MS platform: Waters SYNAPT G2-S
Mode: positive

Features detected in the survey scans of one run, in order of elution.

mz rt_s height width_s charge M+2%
424.365 821 4.4e2 1 - -
794.687 821 4.0e2 2 - -
604.538 821 3.8e2 3 - -
751.233 821 3.7e2 4 - -
833.557 821 3.0e2 1 - -
405.359 821 2.9e2 8 - -
822.648 821 2.8e2 2 - -
619.621 822 3.9e2 15 - -
441.322 822 3.8e2 10 - -
691.512 822 3.7e2 11 - -
750.925 822 3.4e2 2 - -
313.274 822 3.1e2 5 - -
140.003 822 2.8e2 7 - -
744.942 822 2.5e2 2 - -
730.563 822 2.3e2 3 - -
579.535 822 5.0e2 2 - -
941.706 822 5.0e2 2 - -
482.409 822 4.6e2 4 - -
793.668 822 4.2e2 10 - -
939.693 822 3.7e2 1 - -
927.689 822 3.6e2 2 - -
438.379 822 3.3e2 2 - -
827.637 822 3.3e2 16 - -
817.558 822 2.9e2 2 - -
938.750 822 2.8e2 8 - -
796.634 822 2.4e2 7 - -
685.559 822 4.8e2 8 - -
383.306 822 3.5e2 1 - -
814.621 822 3.1e2 4 - -
907.682 822 3.1e2 1 - -
843.583 822 3.0e2 4 - -
955.675 822 2.9e2 1 - -
1005.697 822 2.5e2 1 - -
341.092 822 5.3e2 2 - -
663.455 822 3.9e2 6 - -
495.403 822 3.2e2 3 - -
327.234 822 3.1e2 3 - -
377.326 822 3.0e2 13 - -
815.592 822 2.8e2 1 - -
313.176 822 2.6e2 1 - -
817.586 823 4.9e2 4 - -
429.317 823 3.9e2 2 - -
687.549 823 3.5e2 2 - -
629.546 823 3.2e2 4 - -
903.723 823 2.6e2 3 - -
497.391 823 2.4e2 2 - -
329.248 823 4.0e2 3 - -
959.735 823 3.4e2 3 - -
981.699 823 3.0e2 3 - -
784.585 823 2.9e2 3 - -
869.721 823 2.9e2 3 - -
945.800 823 2.8e2 2 - -
421.354 823 2.4e2 3 - -
339.292 823 2.4e2 3 - -
631.494 823 2.4e2 1 - -
787.591 823 3.9e2 3 - -
813.542 823 3.2e2 6 - -
571.461 823 2.9e2 4 - -
527.391 824 4.8e2 3 - -
956.744 824 3.6e2 6 - -
730.946 824 3.6e2 3 - -
576.509 824 3.0e2 9 - -
600.468 824 2.9e2 9 - -
632.497 824 2.7e2 3 - -
746.564 824 5.3e2 5 - -
901.689 824 2.9e2 3 - -
686.560 824 2.8e2 3 - -
931.738 824 4.4e2 2 - -
761.582 824 4.2e2 3 - -
798.638 824 3.4e2 4 - -
817.571 824 3.3e2 2 - -
839.626 824 3.2e2 5 - -
455.342 824 3.2e2 2 - -
959.715 824 3.2e2 2 1 -
771.569 824 2.9e2 2 - -
195.125 824 2.9e2 3 - -
783.645 824 2.7e2 1 - -
773.606 824 2.6e2 3 - -
965.704 824 2.4e2 3 - -
799.617 824 2.4e2 3 - -
845.618 824 2.4e2 2 - -
614.478 825 5.4e2 2 - -
626.367 825 5.3e2 6 - -
701.532 825 4.7e2 1 1 -
942.721 825 4.7e2 4 - -
768.668 825 4.4e2 2 - -
138.055 825 4.2e2 4 - -
751.429 825 4.0e2 2 - -
793.666 825 3.8e2 2 - -
886.725 825 3.3e2 3 - -
647.480 825 2.5e2 2 - -
443.341 825 2.2e2 2 - -
955.768 825 4.0e2 3 - -
935.729 825 3.3e2 4 - -
978.769 825 2.7e2 2 - -
601.522 825 2.7e2 4 - -
789.587 825 2.6e2 1 - -
523.470 825 2.5e2 4 - -
841.591 825 2.3e2 2 - -
942.709 825 5.2e2 7 - -
774.927 825 3.6e2 4 - -
601.516 825 3.2e2 5 - -
556.440 825 3.1e2 8 - -
815.609 825 3.1e2 3 - -
731.575 825 3.0e2 3 - -
947.720 825 2.9e2 3 - -
769.597 825 2.9e2 16 - -
579.523 825 2.6e2 4 - -
350.256 825 2.3e2 3 - -
632.570 825 4.5e2 12 - -
957.679 825 3.4e2 5 - -
186.076 825 3.3e2 4 - -
875.563 825 2.5e2 2 - -
773.556 825 2.3e2 3 - -
256.265 826 4.6e2 8 - -
402.356 826 3.8e2 4 - -
827.597 826 3.4e2 2 - -
973.690 826 3.1e2 4 - -
929.695 826 3.1e2 4 1 -
598.491 826 3.1e2 13 - -
642.511 826 2.9e2 3 - -
370.356 826 2.8e2 4 - -
616.498 826 2.7e2 3 - -
801.575 826 2.4e2 2 - -
264.272 826 2.3e2 5 - -
885.722 826 5.4e2 3 - -
403.321 826 4.1e2 3 - -
817.611 826 3.8e2 2 - -
955.696 826 3.3e2 3 - -
325.213 826 3.0e2 11 - -
737.943 826 4.2e2 6 - -
744.452 826 3.5e2 3 - -
631.497 826 2.3e2 2 - -
938.746 827 4.3e2 6 1 -
341.093 827 3.8e2 5 - -
599.505 827 3.6e2 7 - -
928.735 827 3.3e2 2 - -
788.578 827 2.5e2 3 - -
843.604 827 4.8e2 7 - -
923.681 827 3.9e2 8 - -
957.734 827 3.9e2 4 - -
959.753 827 3.5e2 3 - -
687.560 827 3.4e2 4 - -
277.217 827 3.3e2 5 - -
992.737 827 2.4e2 2 - -
952.700 827 2.3e2 3 - -
771.602 827 5.3e2 1 - -
615.486 827 4.0e2 8 - -
931.758 827 3.4e2 3 - -
939.666 827 2.5e2 2 - -
935.739 827 2.5e2 1 - -
151.098 828 4.4e2 1 - -
783.569 828 4.4e2 3 - -
953.727 828 4.1e2 5 - -
647.346 828 4.0e2 10 - -
784.655 828 3.6e2 10 - -
819.645 828 3.5e2 18 - -
313.177 828 3.3e2 3 - -
689.503 828 3.2e2 3 - -
960.725 828 3.0e2 5 - -
672.524 828 3.0e2 3 - -
818.573 828 3.0e2 1 - -
126.056 828 2.9e2 3 - -
955.673 828 2.9e2 4 - -
791.576 828 4.8e2 1 - -
787.609 828 4.7e2 4 - -
794.677 828 4.0e2 2 - -
946.717 828 3.8e2 5 - -
604.539 828 3.3e2 7 - -
956.754 828 3.3e2 4 - -
925.723 828 2.8e2 2 - -
971.681 828 2.8e2 2 - -
957.690 828 2.7e2 2 - -
343.229 828 2.6e2 3 - -
930.751 828 5.3e2 6 - -
812.535 828 4.0e2 8 - -
421.352 828 3.7e2 3 - -
187.145 828 3.2e2 3 - -
282.280 828 3.2e2 9 - -
729.560 828 2.6e2 2 - -
507.406 828 2.6e2 4 - -
901.718 828 2.5e2 3 - -
984.730 828 2.3e2 5 - -
105.070 828 2.3e2 4 - -
903.725 828 5.2e2 1 - -
945.787 828 4.3e2 5 - -
869.723 828 3.9e2 5 - -
941.715 828 3.8e2 1 - -
833.561 828 3.7e2 1 - -
910.701 828 3.5e2 4 - -
297.241 828 3.1e2 6 - -
744.937 828 2.8e2 3 - -
186.079 828 2.6e2 2 - -
952.743 828 2.6e2 3 - -
819.589 828 2.4e2 3 - -
329.248 829 5.4e2 7 - -
768.664 829 4.7e2 2 - -
772.615 829 3.6e2 3 - -
642.517 829 3.6e2 7 - -
591.504 829 3.0e2 2 - -
839.620 829 2.9e2 3 - -
773.595 829 2.6e2 3 - -
183.193 829 2.3e2 2 - -
329.318 829 3.9e2 2 - -
627.535 829 2.9e2 13 - -
827.632 829 4.4e2 6 - -
400.379 829 4.3e2 6 - -
762.428 829 4.1e2 5 - -
813.595 829 3.5e2 9 - -
939.684 829 3.2e2 8 - -
967.725 829 2.8e2 3 - -
657.511 829 2.6e2 2 - -
133.087 829 2.5e2 9 - -
817.575 830 4.2e2 6 - -
743.945 830 3.3e2 2 - -
973.674 830 3.0e2 3 - -
959.718 830 2.9e2 5 - -
399.308 830 2.7e2 2 - -
494.570 830 2.6e2 2 - -
803.602 830 2.6e2 6 - -
991.724 830 2.6e2 3 - -
717.561 830 2.4e2 5 - -
468.385 830 5.0e2 1 - -
901.702 830 4.6e2 8 - -
124.088 830 4.3e2 12 - -
631.496 830 3.4e2 7 - -
823.648 830 3.4e2 8 - -
829.582 830 3.2e2 2 - -
891.704 830 3.0e2 2 - -
985.742 830 2.8e2 2 - -
764.639 830 2.5e2 3 - -
744.583 830 2.3e2 4 - -
790.575 830 5.0e2 1 - -
762.597 830 3.8e2 6 - -
341.096 830 3.8e2 1 - -
762.416 830 3.6e2 3 - -
1145.804 830 3.0e2 6 - -
197.046 830 2.8e2 3 - -
949.708 830 2.7e2 3 - -
953.734 830 5.3e2 3 - -
926.711 830 4.1e2 2 - -
441.324 830 3.5e2 4 - -
886.726 830 3.3e2 2 - -
687.562 830 2.9e2 6 - -
264.267 830 2.8e2 5 - -
325.213 830 2.5e2 9 - -
523.600 830 2.3e2 2 - -
780.666 831 4.8e2 10 - -
927.695 831 4.7e2 6 - -
937.742 831 4.6e2 10 - -
886.718 831 4.2e2 7 - -
930.718 831 3.9e2 14 - -
914.754 831 2.6e2 4 - -
370.355 831 2.6e2 7 - -
931.739 831 2.5e2 1 - -
575.414 831 2.3e2 5 - -
787.577 831 4.5e2 3 - -
788.594 831 3.6e2 4 - -
497.391 831 3.6e2 3 - -
573.490 831 2.3e2 6 - -
430.391 831 5.4e2 3 - -
923.684 831 4.2e2 3 1 -
468.378 831 4.0e2 5 - -
659.515 831 3.7e2 7 - -
738.439 831 3.7e2 5 - -
1158.802 831 3.2e2 11 - -
827.601 831 3.1e2 4 - -
951.698 831 2.8e2 5 - -
775.430 831 2.6e2 5 - -
817.592 831 2.4e2 5 - -
789.600 831 4.7e2 2 - -
578.516 831 4.7e2 3 - -
953.749 831 4.2e2 6 - -
393.311 831 3.7e2 5 - -
883.687 831 3.7e2 5 - -
438.380 831 3.4e2 9 - -
845.654 831 2.8e2 3 - -
730.571 831 2.5e2 5 - -
421.347 833 4.7e2 3 - -
887.560 833 4.6e2 3 - -
402.357 833 3.3e2 5 - -
814.597 833 3.2e2 5 - -
797.612 833 2.8e2 3 - -
960.709 833 4.3e2 4 - -
187.146 833 3.8e2 8 - -
633.507 833 3.7e2 5 - -
355.287 833 3.7e2 4 - -
781.674 833 3.2e2 6 - -
580.536 833 2.7e2 3 - -
663.455 833 5.0e2 4 - -
268.264 833 4.7e2 6 - -
366.141 833 3.3e2 3 - -
703.549 833 3.2e2 10 - -
798.621 833 3.1e2 5 - -
985.730 833 2.9e2 3 - -
819.582 833 2.3e2 3 - -
393.300 834 5.4e2 4 - -
913.722 834 4.2e2 5 - -
955.672 834 3.3e2 7 - -
951.726 834 3.2e2 7 - -
758.915 834 2.5e2 5 - -
639.494 834 2.5e2 3 - -
784.576 834 2.3e2 5 - -
956.729 834 4.4e2 6 - -
871.586 834 3.6e2 4 - -
717.529 834 3.1e2 4 - -
953.714 834 2.5e2 4 - -
343.296 835 3.5e2 14 - -
341.266 835 3.3e2 3 - -
946.721 835 2.8e2 3 - -
789.619 835 2.5e2 2 - -
421.353 835 4.8e2 7 - -
761.932 835 4.0e2 3 - -
703.539 835 3.3e2 7 - -
946.785 835 3.2e2 9 - -
971.743 835 3.0e2 5 - -
341.305 835 3.0e2 9 - -
973.696 835 2.9e2 7 - -
371.329 835 2.6e2 4 - -
474.403 835 4.4e2 8 - -
907.694 835 4.3e2 6 - -
626.369 835 4.2e2 3 - -
632.630 835 3.5e2 19 - -
993.732 835 3.2e2 5 - -
813.603 835 3.1e2 7 - -
764.638 835 2.9e2 2 - -
494.394 835 2.9e2 4 - -
264.269 835 2.8e2 3 - -
768.928 835 2.7e2 4 - -
615.486 835 5.0e2 4 - -
957.697 835 4.0e2 7 - -
991.711 835 3.7e2 3 - -
971.681 835 3.6e2 7 - -
139.123 835 3.5e2 3 - -
951.711 835 3.5e2 4 - -
691.510 835 3.5e2 2 - -
747.565 835 3.2e2 6 - -
815.571 835 3.0e2 5 - -
931.755 835 2.4e2 5 - -
629.335 836 5.1e2 3 - -
571.455 836 3.5e2 3 - -
855.595 836 3.4e2 6 - -
744.451 836 3.0e2 2 - -
441.321 836 2.3e2 7 - -
377.326 836 5.3e2 10 - -
929.698 836 4.4e2 5 - -
983.710 836 3.5e2 6 - -
702.527 836 3.4e2 5 - -
781.676 836 3.4e2 3 - -
381.252 836 3.0e2 10 - -
469.326 836 3.0e2 4 - -
859.574 836 2.9e2 4 - -
853.724 836 2.6e2 3 - -
341.092 837 5.1e2 8 - -
869.727 837 3.6e2 3 - -
835.282 837 2.9e2 5 - -
775.427 837 2.6e2 3 - -
743.934 837 5.2e2 9 - -
599.497 837 5.0e2 7 - -
762.424 837 5.0e2 4 - -
967.718 837 4.6e2 6 - -
787.584 837 4.4e2 11 - -
611.349 837 4.4e2 4 - -
798.622 837 3.5e2 2 - -
887.729 837 3.3e2 7 - -
937.676 837 3.3e2 2 - -
549.487 837 3.0e2 2 - -
824.644 837 2.9e2 3 - -
773.620 837 2.8e2 4 - -
719.538 837 2.6e2 2 - -
939.669 837 2.4e2 2 - -
966.718 837 2.3e2 2 - -
620.598 837 4.1e2 5 - -
941.685 837 3.4e2 3 - -
931.746 837 2.7e2 4 - -
775.579 837 2.3e2 3 - -
910.708 838 4.5e2 2 - -
813.555 838 4.1e2 3 - -
960.725 838 3.9e2 3 1 -
140.003 838 3.3e2 7 - -
956.740 838 2.7e2 2 - -
759.416 838 2.6e2 3 - -
839.647 838 2.4e2 3 - -
768.661 838 4.6e2 7 - -
599.506 838 4.5e2 4 - -
923.681 838 4.2e2 5 - -
924.701 838 3.0e2 1 - -
897.678 838 2.8e2 3 - -
948.797 838 2.7e2 2 - -
468.389 838 2.3e2 6 - -
1132.806 838 2.3e2 2 - -
799.608 838 4.9e2 2 - -
813.619 838 4.7e2 3 - -
685.553 838 4.7e2 11 - -
576.508 838 4.5e2 9 - -
751.435 838 4.5e2 4 - -
783.571 838 4.5e2 6 - -
632.622 838 4.0e2 2 - -
773.590 838 3.7e2 12 - -
366.142 838 3.6e2 4 - -
